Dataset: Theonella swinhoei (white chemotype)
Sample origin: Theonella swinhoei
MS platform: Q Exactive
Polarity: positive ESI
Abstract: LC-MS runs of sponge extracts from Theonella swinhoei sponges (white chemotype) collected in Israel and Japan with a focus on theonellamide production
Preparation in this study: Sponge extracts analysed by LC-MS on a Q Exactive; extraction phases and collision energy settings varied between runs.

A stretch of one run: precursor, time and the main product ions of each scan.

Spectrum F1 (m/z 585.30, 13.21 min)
104.107=23
121.101=5
155.010=4
184.073=5
325.273=100
326.276=23
479.186=21
480.189=9
497.197=11
498.200=6

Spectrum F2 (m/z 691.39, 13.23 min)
268.299=16
338.305=30
339.308=9
356.315=100
357.318=32
374.326=36
375.329=12
436.281=4
510.318=10
549.487=61
550.491=32
551.493=6

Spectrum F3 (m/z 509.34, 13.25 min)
104.107=42
184.073=100
492.345=11

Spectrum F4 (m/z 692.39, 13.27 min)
237.221=6
268.299=9
269.302=13
338.304=20
339.307=25
340.312=6
356.315=53
357.319=97
358.322=16
374.326=24
375.329=39
376.331=6
493.313=6
511.323=11
549.488=29
550.491=100
551.494=32
552.499=6

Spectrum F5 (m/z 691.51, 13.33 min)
237.221=4
268.299=15
269.303=5
338.305=29
339.309=9
356.315=100
357.319=34
358.321=4
374.326=38
375.329=14
492.308=4
510.319=10
511.321=4
549.487=64
550.491=39
551.493=9

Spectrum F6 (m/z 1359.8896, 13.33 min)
98.113=2
104.107=13
286.787=3
608.569=3
691.439=4
840.016=3
1338.565=3
1359.889=100

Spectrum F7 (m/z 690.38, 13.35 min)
268.299=13
338.305=28
339.308=6
356.315=100
357.319=21
374.326=40
375.329=10
436.281=4
492.308=5
510.319=11
549.487=70
550.490=29

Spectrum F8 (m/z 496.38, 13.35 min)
86.097=4
104.107=99
105.111=5
184.073=100
185.077=5
478.327=7
496.373=14

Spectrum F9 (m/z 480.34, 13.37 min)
92.107=4
104.107=5
168.078=100
184.073=12
325.274=35
326.277=10
339.288=4
462.334=14
480.343=29

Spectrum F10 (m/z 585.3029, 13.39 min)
83.086=4
104.107=12
121.101=4
135.117=5
155.010=5
325.273=100
326.276=22
479.188=5

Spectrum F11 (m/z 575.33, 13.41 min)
81.070=5
83.086=4
95.086=6
104.108=4
109.102=4
133.087=4
184.073=8
239.237=30
240.240=7
257.246=6
299.257=6
313.273=100
314.276=26
331.283=6

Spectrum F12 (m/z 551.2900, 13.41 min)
104.107=5
184.073=100
185.077=8
533.278=21
534.282=8
551.288=10

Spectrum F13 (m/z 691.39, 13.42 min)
237.221=6
239.235=4
268.299=15
338.304=31
339.308=9
356.315=100
357.319=35
358.321=5
374.326=42
375.329=13
492.307=4
510.318=11
511.321=5
549.487=88
550.491=50
551.493=11

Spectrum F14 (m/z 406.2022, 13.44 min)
212.118=100
213.121=13
313.144=6
406.201=23

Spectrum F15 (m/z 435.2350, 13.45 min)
379.172=17
380.175=3
435.234=100

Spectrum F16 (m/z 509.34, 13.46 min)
104.107=42
184.073=100
492.344=10

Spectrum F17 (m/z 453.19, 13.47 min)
84.082=3
184.073=3
280.267=3
280.300=9
281.302=4
298.310=10
299.257=9
313.273=24
413.264=4
434.302=4
453.188=100

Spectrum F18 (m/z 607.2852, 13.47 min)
89.060=4
104.107=41
283.019=100
284.021=4
325.273=41
326.278=13
467.371=4
607.289=18

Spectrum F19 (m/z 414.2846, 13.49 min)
119.070=5
149.060=9
219.174=10
267.122=100
268.126=15
285.133=60
286.136=9
323.185=25
324.188=5
341.195=5

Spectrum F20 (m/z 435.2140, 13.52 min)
58.066=6
92.107=6
183.063=14
187.053=5
302.092=13
379.173=100
380.177=17

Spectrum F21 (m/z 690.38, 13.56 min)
237.221=4
268.299=9
338.305=18
356.315=59
357.318=13
374.326=24
375.328=5
510.318=6
549.487=100
550.490=38

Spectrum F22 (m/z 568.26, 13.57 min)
98.985=5
104.107=27
155.011=38
184.073=58
207.998=67
265.008=18
283.018=7
325.272=26
326.277=13
343.353=5
361.275=9
387.225=40
388.228=5
405.235=20
463.222=43
481.232=100
482.235=23
524.462=22

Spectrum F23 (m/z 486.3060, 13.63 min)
149.060=7
173.081=52
191.091=34
219.174=10
267.122=33
313.273=17
314.277=5
323.185=45
324.187=11
339.143=73
340.146=13
379.248=5
395.206=100
396.209=29
451.269=9

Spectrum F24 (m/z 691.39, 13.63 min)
237.221=5
239.237=5
268.300=6
338.304=13
339.309=4
356.315=46
357.319=13
374.326=18
375.330=6
510.319=5
549.487=100
550.491=54
551.494=11

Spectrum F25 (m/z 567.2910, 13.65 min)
92.100=9
104.107=39
120.966=9
155.011=30
184.073=67
207.998=59
265.010=34
283.019=13
325.272=64
326.276=8
383.259=8
387.226=83
388.233=9
405.237=45
463.224=35
481.233=99
524.460=12
567.288=100

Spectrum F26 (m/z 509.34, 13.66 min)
104.107=44
184.073=100
492.344=10

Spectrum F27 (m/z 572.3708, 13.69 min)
86.097=5
104.107=53
146.981=6
184.073=100
185.077=5
313.273=12
554.360=5
572.369=5

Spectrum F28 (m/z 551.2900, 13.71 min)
104.107=5
184.073=100
185.077=10
533.278=20
534.282=8
551.289=10

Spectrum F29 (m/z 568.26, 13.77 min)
104.107=33
120.966=9
155.011=26
184.073=77
207.998=78
265.009=21
283.020=9
325.273=40
326.275=7
387.227=46
388.232=16
405.238=18
463.221=39
464.227=7
481.233=100
482.233=26
524.459=28
525.464=7

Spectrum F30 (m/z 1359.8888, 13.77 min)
104.107=19
344.896=3
439.889=4
691.441=7
1156.015=5
1318.671=4
1359.883=100
